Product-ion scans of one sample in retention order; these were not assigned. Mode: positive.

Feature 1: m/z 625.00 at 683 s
++++ [50-100%]: [413.3250, 457.3511, 501.3772]
+++ [15-50%]: [201.0471, 279.0960, 369.2989, 458.3539, 502.3799, 545.4028, 569.3762, 589.4299]
++ [4-15%]: [414.3285, 547.3634, 591.3909]

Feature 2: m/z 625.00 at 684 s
++++ [50-100%]: [413.3252, 457.3516, 501.3782]
+++ [15-50%]: [201.0478, 279.0961, 369.2984, 458.3557, 502.3821, 545.4044, 547.3642, 569.3790, 589.4306]
++ [4-15%]: [414.3292, 443.3355]

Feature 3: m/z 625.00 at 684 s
++++ [50-100%]: [413.3250, 457.3514, 501.3776]
+++ [15-50%]: [201.0479, 279.0961, 369.2989, 458.3546, 502.3809, 545.4039, 547.3644, 569.3767, 589.4318]
++ [4-15%]: [278.1011, 414.3290]

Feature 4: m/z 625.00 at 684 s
++++ [50-100%]: [413.3252, 457.3507, 501.3770]
+++ [15-50%]: [201.0470, 279.0953, 369.2987, 458.3545, 545.4034, 547.3635, 569.3758, 589.4299]
++ [4-15%]: [278.1006, 439.2681, 502.3815]

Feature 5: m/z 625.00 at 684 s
++++ [50-100%]: [413.3251, 457.3508, 501.3772]
+++ [15-50%]: [201.0470, 279.0957, 290.1906, 369.2984, 439.2683, 458.3538, 502.3806, 545.4030, 547.3630, 569.3773, 589.4299]

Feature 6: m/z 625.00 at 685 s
++++ [50-100%]: [413.3249, 457.3513, 501.3773]
+++ [15-50%]: [201.0474, 279.0950, 290.1911, 327.1425, 369.2986, 439.2679, 458.3552, 525.3502, 545.4028, 547.3640, 589.4290]

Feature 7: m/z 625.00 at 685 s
++++ [50-100%]: [413.3246, 439.2675, 457.3508, 501.3775]
+++ [15-50%]: [201.0477, 279.0956, 290.1913, 327.1426, 369.2987, 458.3549, 525.3508, 545.4046, 547.3649, 589.4300]

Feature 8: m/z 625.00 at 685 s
++++ [50-100%]: [413.3248, 439.2675, 457.3507, 501.3775]
+++ [15-50%]: [279.0953, 327.1425, 369.2990, 414.3282, 440.2711, 458.3542, 525.3510, 545.4034, 547.3639, 589.4288]

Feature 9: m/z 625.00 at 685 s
++++ [50-100%]: [413.3245, 439.2677, 457.3508]
+++ [15-50%]: [279.0946, 327.1425, 369.2986, 414.3285, 440.2709, 458.3543, 501.3772, 525.3513, 545.4044, 547.3641, 589.4297]

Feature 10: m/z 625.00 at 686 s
++++ [50-100%]: [413.3252, 439.2678, 457.3513]
+++ [15-50%]: [327.1427, 369.2985, 440.2713, 458.3540, 501.3775, 525.3510, 545.4033, 547.3635, 589.4299]
++ [4-15%]: [279.0953, 414.3280]

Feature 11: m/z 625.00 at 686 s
++++ [50-100%]: [413.3247, 439.2674, 457.3510]
+++ [15-50%]: [327.1426, 369.2985, 440.2708, 458.3541, 501.3775, 525.3515, 545.4040, 589.4299]
++ [4-15%]: [414.3287, 525.8522, 547.3655]

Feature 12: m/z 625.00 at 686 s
++++ [50-100%]: [439.2678, 457.3512]
+++ [15-50%]: [327.1423, 413.3249, 440.2711, 501.3772, 525.3513, 545.4037]
++ [4-15%]: [369.2987, 414.3282, 458.3549, 525.8531, 547.3642, 589.4297]

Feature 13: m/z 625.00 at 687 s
++++ [50-100%]: [439.2679, 457.3512]
+++ [15-50%]: [327.1423, 413.3253, 440.2716, 501.3776, 525.3513, 545.4036]
++ [4-15%]: [369.2983, 425.2885, 458.3541, 525.8525, 547.3652, 589.4306]

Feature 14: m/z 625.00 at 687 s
++++ [50-100%]: [439.2673]
+++ [15-50%]: [327.1422, 413.3239, 425.2881, 440.2708, 457.3511, 501.3763, 525.3500, 545.4034]
++ [4-15%]: [369.2983, 458.3541, 525.8525, 547.3641, 589.4291]

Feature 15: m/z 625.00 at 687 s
++++ [50-100%]: [425.2882, 439.2673]
+++ [15-50%]: [413.3250, 440.2709, 457.3508, 501.3765, 525.3508]
++ [4-15%]: [327.1426, 426.2914, 458.3545, 525.8527, 545.4023, 547.3647, 589.4304]

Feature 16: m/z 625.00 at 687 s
++++ [50-100%]: [425.2883, 439.2677]
+++ [15-50%]: [413.3243, 426.2920, 440.2710, 457.3506, 501.3766, 525.3508]
++ [4-15%]: [327.1421, 458.3540, 525.8535, 526.3477, 545.4030, 547.3649]

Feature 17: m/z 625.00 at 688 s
++++ [50-100%]: [425.2881]
+++ [15-50%]: [426.2914, 439.2674, 457.3505]
++ [4-15%]: [327.1417, 413.3242, 440.2709, 501.3764, 525.3512, 525.8522, 545.4031]
+ [0-4%]: [405.3100, 526.3501, 547.3638]

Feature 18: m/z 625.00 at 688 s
++++ [50-100%]: [425.2884]
+++ [15-50%]: [426.2918, 439.2676]
++ [4-15%]: [413.3248, 457.3513, 501.3770, 525.3509, 525.8536]
+ [0-4%]: [171.1387, 405.3099, 425.4968, 427.2949, 440.2705, 545.4038]

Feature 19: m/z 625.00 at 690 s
++++ [50-100%]: [425.2883]
+++ [15-50%]: [426.2918]
++ [4-15%]: [413.3241, 457.3505, 525.3508, 525.8522]
+ [0-4%]: [171.1383, 201.0467, 279.0947, 369.2985, 425.4968, 427.2949, 501.3765, 526.3541]

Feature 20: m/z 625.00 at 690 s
++++ [50-100%]: [425.2883]
+++ [15-50%]: [426.2915, 525.3508]
++ [4-15%]: [369.2982, 413.3239, 457.3498, 501.3759, 525.8528, 526.3546]
+ [0-4%]: [171.1385, 201.0472, 279.0950, 425.4969, 427.2947]

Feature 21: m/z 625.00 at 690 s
++++ [50-100%]: [425.2882]
+++ [15-50%]: [369.2986, 426.2917, 457.3490, 525.3508, 525.8521]
++ [4-15%]: [201.0476, 279.0950, 370.3030, 413.3242, 501.3757, 526.3538, 545.4038, 589.4304]

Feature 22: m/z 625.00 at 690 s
++++ [50-100%]: [369.2983, 425.2884, 525.3508]
+++ [15-50%]: [413.3249, 426.2917, 457.3489, 501.3755, 525.8530, 526.3547, 545.4030, 589.4297]
++ [4-15%]: [201.0468, 279.0946, 370.3016]

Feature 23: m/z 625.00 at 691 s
++++ [50-100%]: [369.2983, 413.3244, 425.2887, 525.3508, 525.8527]
+++ [15-50%]: [201.0474, 279.0939, 370.3016, 457.3490, 501.3764, 526.3542, 545.4036, 589.4299]
++ [4-15%]: [133.0874]

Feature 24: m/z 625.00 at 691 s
++++ [50-100%]: [369.2983, 413.3247, 457.3498, 525.3506, 525.8531, 589.4297]
+++ [15-50%]: [279.0945, 370.3023, 414.3285, 425.2885, 458.3531, 501.3771, 526.3547, 545.4035]

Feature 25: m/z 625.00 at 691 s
++++ [50-100%]: [369.2987, 413.3247, 457.3503, 501.3774, 525.3506, 545.4036, 589.4294]
+++ [15-50%]: [133.0866, 414.3278, 458.3541, 502.3807, 525.8517, 546.4068, 590.4330]

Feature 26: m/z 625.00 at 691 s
++++ [50-100%]: [369.2985, 413.3242, 457.3498, 501.3766, 525.3502, 545.4030, 589.4293]
+++ [15-50%]: [414.3272, 458.3536, 502.3804, 525.8519, 546.4064, 590.4326]
++ [4-15%]: [133.0864]

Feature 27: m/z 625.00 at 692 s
++++ [50-100%]: [413.3242, 457.3503, 501.3767, 525.3505, 545.4027, 589.4293]
+++ [15-50%]: [369.2979, 414.3275, 458.3540, 502.3800, 525.8523, 546.4061, 590.4330]
++ [4-15%]: [133.0864]

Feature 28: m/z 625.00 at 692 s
++++ [50-100%]: [413.3238, 457.3498, 501.3762, 545.4022, 589.4286]
+++ [15-50%]: [369.2976, 414.3267, 458.3535, 502.3797, 525.3498, 525.8511, 546.4055, 590.4313]
++ [4-15%]: [133.0867]

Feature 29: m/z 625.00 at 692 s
++++ [50-100%]: [413.3247, 457.3504, 501.3771, 545.4033, 589.4300]
+++ [15-50%]: [414.3278, 458.3542, 502.3806, 525.3506, 525.8521, 546.4064, 590.4325]
++ [4-15%]: [133.0867, 369.2986]

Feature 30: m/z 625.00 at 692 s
++++ [50-100%]: [413.3245, 457.3506, 501.3769, 545.4031, 589.4293]
+++ [15-50%]: [458.3538, 502.3802, 525.3506, 525.8519, 546.4064, 590.4332]
++ [4-15%]: [133.0865, 369.2982, 414.3278]

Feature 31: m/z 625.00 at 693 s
++++ [50-100%]: [413.3246, 457.3507, 501.3771, 545.4033]
+++ [15-50%]: [458.3541, 502.3805, 525.3512, 525.8522, 546.4064, 589.4299, 590.4330]
++ [4-15%]: [201.0471, 279.0944, 414.3278]

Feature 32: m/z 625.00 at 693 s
++++ [50-100%]: [457.3519, 501.3786, 525.3522, 545.4046]
+++ [15-50%]: [413.3258, 458.3548, 502.3819, 525.8542, 546.4079, 589.4310]
++ [4-15%]: [89.0604, 98.9617, 100.0757, 279.0955]

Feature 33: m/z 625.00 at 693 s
++++ [50-100%]: [457.3505, 501.3765, 525.3500, 545.4030]
+++ [15-50%]: [284.2950, 413.3240, 458.3542, 502.3799, 525.8517, 546.4064, 589.4288]
++ [4-15%]: [201.0467, 279.0941, 590.4313]

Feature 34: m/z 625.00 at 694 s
++++ [50-100%]: [457.3503, 501.3764, 525.3499, 545.4026]
+++ [15-50%]: [201.0462, 279.0940, 284.2956, 413.3242, 458.3532, 502.3791, 525.8513, 546.4061, 589.4290]
++ [4-15%]: [526.3531]

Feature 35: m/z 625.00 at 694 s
++++ [50-100%]: [284.2951, 457.3495, 501.3765, 525.3499, 525.8521]
+++ [15-50%]: [100.0764, 201.0463, 279.0941, 413.3239, 443.3338, 458.3528, 502.3797, 545.4023, 589.4288]

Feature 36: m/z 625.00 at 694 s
++++ [50-100%]: [284.2954, 457.3488, 525.3500, 525.8505]
+++ [15-50%]: [98.9618, 100.0758, 201.0471, 279.0944, 369.2981, 413.3235, 443.3333, 501.3768, 526.3523, 545.4029]

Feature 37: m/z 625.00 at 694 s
++++ [50-100%]: [284.2953, 525.3492, 525.8521]
+++ [15-50%]: [98.9620, 100.0757, 201.0467, 279.0942, 369.2977, 413.3237, 443.3348, 457.3491, 501.3762, 526.3539, 545.4025]

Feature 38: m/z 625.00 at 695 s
++++ [50-100%]: [284.2950, 525.3499, 525.8516]
+++ [15-50%]: [98.9621, 100.0761, 201.0470, 279.0938, 369.2978, 413.3237, 443.3341, 457.3492, 501.3760, 526.3522, 545.4025]

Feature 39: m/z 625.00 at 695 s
++++ [50-100%]: [525.3500, 525.8516]
+++ [15-50%]: [98.9615, 100.0760, 124.0867, 201.0471, 279.0940, 284.2951, 369.2970, 413.3235, 443.3338, 457.3483, 501.3764, 526.3530]

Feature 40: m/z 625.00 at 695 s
++++ [50-100%]: [525.3499, 525.8516]
+++ [15-50%]: [98.9617, 100.0760, 124.0875, 201.0474, 279.0939, 284.2950, 369.2977, 413.3235, 443.3334, 457.3474, 487.3604, 501.3756]

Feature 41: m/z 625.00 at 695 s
++++ [50-100%]: [201.0468, 279.0940, 525.3501, 525.8516]
+++ [15-50%]: [98.9616, 100.0762, 124.0867, 284.2954, 369.2978, 413.3235, 443.3341, 457.3484, 488.3133, 501.3772]

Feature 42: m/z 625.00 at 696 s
++++ [50-100%]: [201.0470, 279.0946, 525.3508]
+++ [15-50%]: [98.9620, 100.0761, 124.0869, 301.0768, 369.2981, 413.3242, 443.3343, 457.3480, 488.3144, 501.3761, 525.8515]

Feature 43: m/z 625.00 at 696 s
++++ [50-100%]: [201.0471, 279.0945, 413.3247, 443.3352, 457.3492, 525.3500, 525.8521]
+++ [15-50%]: [98.9617, 100.0761, 124.0876, 479.2649, 487.3614, 501.3772, 612.5578]

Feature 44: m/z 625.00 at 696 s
++++ [50-100%]: [100.0760, 201.0472, 279.0936, 413.3241, 443.3339, 457.3489, 525.3490, 525.8508]
+++ [15-50%]: [98.9618, 124.0877, 301.0759, 501.3762, 545.2756, 620.4114]

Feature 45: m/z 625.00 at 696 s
++++ [50-100%]: [98.9617, 100.0760, 201.0461, 279.0943, 301.0771, 413.3236, 443.3354, 457.3496, 525.3500, 545.2733]
+++ [15-50%]: [487.3632, 501.3759, 525.8524, 620.4100]

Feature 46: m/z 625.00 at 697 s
++++ [50-100%]: [100.0758, 201.0469, 279.0942, 413.3250, 443.3334, 457.3487, 525.3503, 545.2745]
+++ [15-50%]: [98.9615, 301.0753, 466.5356, 479.2614, 487.3620, 620.4106]

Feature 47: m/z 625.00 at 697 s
++++ [50-100%]: [100.0763, 201.0465, 279.0941, 443.3344, 457.3500, 525.3499, 545.2739]
+++ [15-50%]: [98.9621, 124.0873, 301.0763, 313.1689, 413.3234, 466.5358, 620.4111]

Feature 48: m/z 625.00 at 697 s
++++ [50-100%]: [201.0470, 279.0940, 443.3334, 457.3490, 545.2744]
+++ [15-50%]: [98.9619, 100.0758, 301.0769, 413.3232, 466.5365, 487.3617, 501.3763, 525.3500, 620.4115]

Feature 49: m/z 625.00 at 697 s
++++ [50-100%]: [100.0759, 201.0470, 279.0948, 443.3337, 457.3496, 545.2737, 620.4114]
+++ [15-50%]: [98.9623, 124.0872, 301.0763, 413.3238, 487.3613, 501.3768, 525.3489]

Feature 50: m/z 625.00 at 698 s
++++ [50-100%]: [100.0761, 201.0469, 279.0943, 413.3254, 443.3343, 457.3504, 525.3472, 545.2734, 620.4089]
+++ [15-50%]: [98.9622, 228.2333, 501.3776, 598.3978, 620.9119]

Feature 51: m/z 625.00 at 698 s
++++ [50-100%]: [98.9618, 100.0762, 201.0468, 279.0940, 413.3251, 443.3338, 457.3502, 620.4103, 620.9127]
+++ [15-50%]: [228.2330, 525.3481, 540.5356, 545.2736, 598.3983]

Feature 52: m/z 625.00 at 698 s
++++ [50-100%]: [100.0764, 201.0471, 228.2328, 279.0938, 413.3247, 443.3341, 457.3495, 525.3487, 598.3975, 620.4105, 620.9116]
+++ [15-50%]: [98.9612, 301.0757, 603.4446]

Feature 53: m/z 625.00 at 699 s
++++ [50-100%]: [100.0767, 201.0471, 279.0939, 443.3351, 457.3496, 598.3970, 620.4097, 620.9111]
+++ [15-50%]: [98.9622, 124.0874, 228.2334, 413.3238, 525.3492, 603.4438]

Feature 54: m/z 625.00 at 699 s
++++ [50-100%]: [98.9618, 100.0761, 201.0472, 279.0934, 443.3348, 457.3496, 598.3983, 603.4445, 620.4103, 620.9124]
+++ [15-50%]: [290.1902, 413.3251, 525.3505, 598.8989]

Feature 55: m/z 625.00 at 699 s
++++ [50-100%]: [100.0761, 201.0468, 279.0941, 443.3356, 457.3482, 598.3956, 620.4101, 620.9117]
+++ [15-50%]: [98.9618, 290.1913, 413.3245, 598.8990, 603.4453, 621.4088]

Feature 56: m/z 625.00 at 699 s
++++ [50-100%]: [100.0758, 201.0469, 279.0941, 443.3345, 457.3501, 598.3973, 598.8981, 603.4439, 620.4117, 620.9123]
+++ [15-50%]: [98.9621, 290.1906, 413.3238, 501.3779]

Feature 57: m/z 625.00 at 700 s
++++ [50-100%]: [100.0755, 201.0466, 279.0943, 443.3329, 457.3499, 598.3970, 598.8978, 603.4439, 620.4093, 620.9126]
+++ [15-50%]: [98.9618, 290.1903, 413.3243, 621.4095]

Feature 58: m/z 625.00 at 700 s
++++ [50-100%]: [100.0763, 201.0468, 279.0940, 457.3487, 598.3971, 598.9001, 603.4448, 620.4110, 620.9117]
+++ [15-50%]: [98.9616, 290.1908, 413.3248, 443.3344, 621.4074]

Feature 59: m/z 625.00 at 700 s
++++ [50-100%]: [100.0764, 201.0472, 279.0937, 443.3348, 598.3948, 598.8997, 603.4438, 620.4100, 620.9120, 621.4062]
+++ [15-50%]: [98.9619, 290.1922, 413.3242, 457.3503]

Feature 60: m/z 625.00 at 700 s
++++ [50-100%]: [100.0763, 201.0467, 279.0946, 443.3347, 598.3966, 598.8973, 603.4439, 620.4120, 620.9121]
+++ [15-50%]: [98.9620, 290.1911, 413.3241, 457.3496, 621.4080]

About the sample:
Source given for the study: cover crops
This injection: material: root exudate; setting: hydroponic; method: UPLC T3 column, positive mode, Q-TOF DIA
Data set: CoverCrop RootExudates LCMS/MS DIA
MassIVE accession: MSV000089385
